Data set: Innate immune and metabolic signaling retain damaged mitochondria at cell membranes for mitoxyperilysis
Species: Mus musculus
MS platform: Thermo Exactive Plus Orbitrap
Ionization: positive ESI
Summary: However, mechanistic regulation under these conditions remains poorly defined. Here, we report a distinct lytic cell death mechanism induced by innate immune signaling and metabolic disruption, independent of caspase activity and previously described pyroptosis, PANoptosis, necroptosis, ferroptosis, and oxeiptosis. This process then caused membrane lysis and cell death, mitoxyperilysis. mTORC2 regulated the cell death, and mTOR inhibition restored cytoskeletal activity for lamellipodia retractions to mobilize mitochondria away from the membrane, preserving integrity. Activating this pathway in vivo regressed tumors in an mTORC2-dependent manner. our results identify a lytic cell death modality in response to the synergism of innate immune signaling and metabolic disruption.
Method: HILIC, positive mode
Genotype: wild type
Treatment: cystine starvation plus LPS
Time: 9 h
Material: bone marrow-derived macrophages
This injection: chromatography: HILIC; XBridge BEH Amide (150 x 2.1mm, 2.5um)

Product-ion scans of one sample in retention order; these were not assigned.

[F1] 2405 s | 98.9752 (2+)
m/z|intensity
56.965|100
98.975|48
116.986|39

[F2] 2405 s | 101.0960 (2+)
m/z|intensity
53.003|7
55.055|35
56.050|6
57.070|100
59.049|7
59.061|34
60.045|10
72.081|6
84.044|4
119.019|8

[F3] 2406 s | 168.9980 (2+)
m/z|intensity
81.070|2
85.028|1
95.085|2
109.065|3
109.101|1
123.080|2
158.978|6
168.998|100
174.972|14
187.009|2

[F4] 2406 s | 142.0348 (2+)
m/z|intensity
60.045|4
101.008|22
118.035|4
119.019|100
124.024|5
136.045|5
137.030|29
142.035|69
160.045|21

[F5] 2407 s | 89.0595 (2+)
m/z|intensity
55.055|4
58.029|24
69.521|3
72.044|8
72.081|7
76.058|3
79.346|3
89.060|100
97.172|3
109.985|3

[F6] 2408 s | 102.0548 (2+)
m/z|intensity
56.050|100
57.070|4
58.073|4
60.045|6
74.060|4
84.044|24
102.055|18

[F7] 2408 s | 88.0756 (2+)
m/z|intensity
60.045|2
70.065|31
71.049|2
71.068|2
72.998|4
88.076|100

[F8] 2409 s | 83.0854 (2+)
m/z|intensity
53.039|5
55.055|100
56.050|13
83.085|10

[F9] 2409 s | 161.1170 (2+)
m/z|intensity
87.044|34
96.995|5
101.008|13
119.019|100
119.085|4
133.065|16
133.101|5
137.030|28
143.036|9
179.040|5

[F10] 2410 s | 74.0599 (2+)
m/z|intensity
56.050|14
57.034|33
74.060|100

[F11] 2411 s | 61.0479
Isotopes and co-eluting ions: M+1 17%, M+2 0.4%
m/z|intensity
61.042|17
61.048|100

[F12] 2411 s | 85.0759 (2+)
m/z|intensity
56.050|3
57.070|4
58.065|15
67.054|14
68.050|24
76.595|2
82.258|2
85.076|100
90.809|2
104.215|2

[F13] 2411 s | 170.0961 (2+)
m/z|intensity
68.050|3
70.065|5
92.049|8
93.057|9
111.092|29
170.096|100
175.972|2

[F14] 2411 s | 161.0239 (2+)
m/z|intensity
57.070|5
87.044|37
101.008|15
105.070|3
119.019|100
119.085|6
133.065|17
137.030|28
143.035|3

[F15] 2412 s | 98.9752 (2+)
m/z|intensity
56.965|100
98.975|48
116.986|38

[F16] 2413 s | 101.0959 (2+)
m/z|intensity
53.003|8
55.055|33
56.050|6
57.070|100
59.049|6
59.061|33
60.045|9
72.081|5
119.019|9

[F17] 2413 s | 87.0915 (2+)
m/z|intensity
53.039|2
59.049|3
59.061|5
70.065|57
87.092|100

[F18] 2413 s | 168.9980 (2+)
m/z|intensity
81.070|3
95.085|1
109.065|3
109.101|1
122.956|1
123.080|2
158.978|7
168.998|100
174.972|14
187.008|1

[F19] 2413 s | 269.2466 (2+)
m/z|intensity
57.070|38
69.070|35
81.070|20
83.085|35
95.085|22
97.101|24
121.101|20
135.117|19
139.003|100
157.013|34

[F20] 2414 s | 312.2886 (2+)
m/z|intensity
55.054|31
57.070|38
67.054|40
69.070|100
83.085|56
95.085|49
97.101|87
109.101|46
113.289|31
271.263|46

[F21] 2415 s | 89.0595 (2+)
m/z|intensity
50.526|3
58.029|23
71.068|5
72.044|7
72.081|23
73.554|3
82.324|3
89.060|100
95.702|3
106.561|3

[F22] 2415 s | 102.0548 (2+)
m/z|intensity
56.050|100
57.070|4
58.073|5
60.045|8
74.060|4
84.044|25
102.055|18

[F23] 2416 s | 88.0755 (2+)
m/z|intensity
60.045|2
70.065|28
71.049|3
71.068|2
72.998|5
88.076|100

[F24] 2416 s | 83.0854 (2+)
m/z|intensity
53.039|3
55.055|100
56.050|17
83.085|7

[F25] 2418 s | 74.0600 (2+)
m/z|intensity
56.050|13
57.034|33
59.037|3
74.060|100

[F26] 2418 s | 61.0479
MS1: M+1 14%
m/z|intensity
61.042|17
61.048|100

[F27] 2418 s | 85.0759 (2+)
m/z|intensity
57.070|3
58.065|17
65.772|3
67.054|18
68.050|40
70.069|3
72.158|3
85.076|100
91.424|3
97.901|3

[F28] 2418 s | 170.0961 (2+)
m/z|intensity
59.061|2
68.050|3
70.065|4
92.049|8
93.057|7
111.092|30
170.096|100

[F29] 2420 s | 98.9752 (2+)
m/z|intensity
56.965|100
98.975|48
116.986|45

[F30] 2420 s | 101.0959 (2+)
m/z|intensity
53.003|6
55.055|33
56.050|6
57.070|100
59.049|8
59.061|34
60.045|9
72.081|5
119.019|6

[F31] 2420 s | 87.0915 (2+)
m/z|intensity
59.049|5
59.061|4
70.065|60
87.092|100

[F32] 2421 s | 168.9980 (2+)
m/z|intensity
81.070|3
95.085|1
109.065|4
123.080|3
123.117|1
156.962|1
158.977|5
168.998|100
174.972|15
187.009|2

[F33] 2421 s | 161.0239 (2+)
m/z|intensity
87.044|36
101.008|12
105.070|8
119.019|100
133.065|17
137.030|38
143.036|6
179.040|9

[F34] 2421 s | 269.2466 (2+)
m/z|intensity
57.070|38
69.070|31
81.070|23
83.085|35
95.085|23
97.101|29
121.101|23
135.117|25
139.003|100
157.013|30

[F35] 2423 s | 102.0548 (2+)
m/z|intensity
56.050|100
57.070|5
58.073|4
60.045|7
74.060|4
84.044|24
102.055|20

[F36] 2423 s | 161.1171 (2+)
m/z|intensity
57.070|3
87.044|35
101.008|15
105.070|7
119.019|100
119.086|7
133.065|19
137.029|27
144.102|6
179.040|7

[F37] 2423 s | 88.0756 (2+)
m/z|intensity
56.050|2
60.045|2
70.065|27
71.049|2
71.068|2
72.998|3
88.076|100

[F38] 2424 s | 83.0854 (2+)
m/z|intensity
53.039|4
55.055|100
56.050|15
83.085|8

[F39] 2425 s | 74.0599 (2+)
m/z|intensity
56.050|15
57.034|38
74.060|100

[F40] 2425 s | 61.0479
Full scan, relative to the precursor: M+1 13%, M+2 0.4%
m/z|intensity
61.042|18
61.048|100

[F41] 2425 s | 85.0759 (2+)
m/z|intensity
54.292|2
57.034|2
57.070|3
58.065|18
67.054|21
68.050|41
83.514|2
85.076|100
98.976|3
101.427|3

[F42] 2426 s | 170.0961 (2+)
m/z|intensity
59.061|2
68.050|2
70.065|5
92.049|9
93.057|9
111.092|31
112.076|1
170.096|100

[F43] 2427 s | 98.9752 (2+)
m/z|intensity
56.965|100
98.975|44
116.986|40

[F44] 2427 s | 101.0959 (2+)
m/z|intensity
53.003|6
55.055|33
56.050|8
57.070|100
59.049|8
59.061|36
60.045|9
72.081|6
84.044|3
119.019|7

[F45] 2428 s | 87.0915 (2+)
m/z|intensity
59.049|4
59.061|5
70.065|59
87.092|100

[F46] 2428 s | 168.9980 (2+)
m/z|intensity
81.070|3
95.085|1
109.065|4
123.080|2
123.117|1
156.962|1
158.977|6
168.998|100
174.972|14
187.009|2

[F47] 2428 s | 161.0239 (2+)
m/z|intensity
57.070|4
87.044|41
101.008|12
105.070|3
119.019|100
133.065|19
137.030|35
143.036|3
144.102|6
179.040|10

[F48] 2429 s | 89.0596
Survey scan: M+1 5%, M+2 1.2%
m/z|intensity
58.029|25
71.068|4
72.044|6
72.081|17
89.060|100

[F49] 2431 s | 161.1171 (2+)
m/z|intensity
57.070|6
87.044|35
101.008|12
105.070|8
119.019|100
119.086|7
133.065|19
137.030|32
143.036|7
179.040|6

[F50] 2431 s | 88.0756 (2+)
m/z|intensity
60.045|2
70.065|32
71.049|3
71.068|2
72.998|3
88.076|100

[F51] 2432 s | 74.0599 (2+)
m/z|intensity
56.050|15
57.034|30
74.060|100

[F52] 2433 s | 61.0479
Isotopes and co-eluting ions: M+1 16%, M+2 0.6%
m/z|intensity
61.042|17
61.048|100

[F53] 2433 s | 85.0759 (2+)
m/z|intensity
56.050|3
57.070|4
58.065|16
66.601|2
67.054|17
68.050|34
70.002|2
71.056|3
85.076|100
92.333|2

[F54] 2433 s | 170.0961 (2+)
m/z|intensity
59.061|1
68.050|2
70.065|4
92.049|9
93.057|7
111.092|27
170.096|100
175.972|1

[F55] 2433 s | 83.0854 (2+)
m/z|intensity
53.003|4
53.039|4
55.055|100
56.050|14
83.085|8

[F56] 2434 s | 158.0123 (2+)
m/z|intensity
56.965|6
98.975|100
116.972|12
116.986|90
134.996|55
152.969|5
153.007|7

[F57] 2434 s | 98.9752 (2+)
m/z|intensity
56.965|100
71.049|3
98.975|46
116.986|40

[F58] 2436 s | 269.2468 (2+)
m/z|intensity
57.070|36
69.070|39
81.070|25
83.085|40
95.085|22
97.101|24
111.008|21
135.117|22
139.003|100
157.013|36

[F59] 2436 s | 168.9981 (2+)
m/z|intensity
81.070|2
85.028|1
95.085|2
109.065|5
123.080|2
156.962|2
158.977|7
168.998|100
174.972|14
187.009|2

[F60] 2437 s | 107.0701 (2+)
m/z|intensity
63.044|4
79.054|5
89.060|100
91.054|9
